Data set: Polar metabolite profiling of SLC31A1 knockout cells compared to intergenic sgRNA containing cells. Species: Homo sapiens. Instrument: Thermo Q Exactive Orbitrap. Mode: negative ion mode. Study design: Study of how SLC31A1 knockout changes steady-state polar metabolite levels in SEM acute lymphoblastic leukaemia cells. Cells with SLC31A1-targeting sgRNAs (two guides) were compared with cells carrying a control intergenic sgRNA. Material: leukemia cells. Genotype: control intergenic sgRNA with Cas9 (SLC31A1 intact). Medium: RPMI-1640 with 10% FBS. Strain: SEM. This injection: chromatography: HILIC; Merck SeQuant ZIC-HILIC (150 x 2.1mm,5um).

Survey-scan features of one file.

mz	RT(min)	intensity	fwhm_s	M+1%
227.020	2.99	4.7e6	13	10
138.020	3.01	7.8e6	17	-
180.988	3.09	8.5e6	59	-
154.015	3.14	3.2e6	14	7
122.007	3.22	4.5e6	12	-
122.007	3.30	4.8e6	7	-
257.030	3.34	4.7e6	16	13
122.007	3.39	4.6e6	40	5
458.909	3.41	5.8e7	44	17
138.020	3.41	7.1e6	29	-
124.991	3.45	8.9e6	9	3
460.904	3.49	9.7e6	44	18
110.991	3.53	8.6e6	6	-
136.994	3.53	5.7e6	15	-
94.980	3.57	4.7e6	64	-
124.994	3.58	3.8e6	7	-
110.991	3.64	2.0e7	7	-
138.986	3.66	5.6e6	9	-
152.971	3.66	2.8e6	41	-
136.994	3.72	5.6e6	8	-
138.986	3.79	9.7e6	8	-
854.888	3.79	7.7e6	21	40
426.913	3.79	2.8e6	24	-
427.940	3.81	9.4e7	31	-
142.963	3.81	1.1e7	25	8
289.954	3.81	5.6e6	33	-
107.991	3.81	4.6e6	19	9
184.961	3.83	7.9e7	40	7
293.968	3.83	5.2e6	24	-
170.958	3.87	5.3e6	34	9
114.968	3.87	3.8e6	42	-
426.937	3.89	5.4e8	32	-
428.932	3.89	7.2e7	31	17
292.964	3.89	3.6e7	33	-
338.958	3.89	3.4e7	31	12
126.968	3.89	2.0e7	40	-
117.019	3.89	7.7e6	11	-
382.947	3.89	6.1e6	33	-
154.963	3.91	4.8e7	40	6
228.951	3.91	1.4e7	38	-
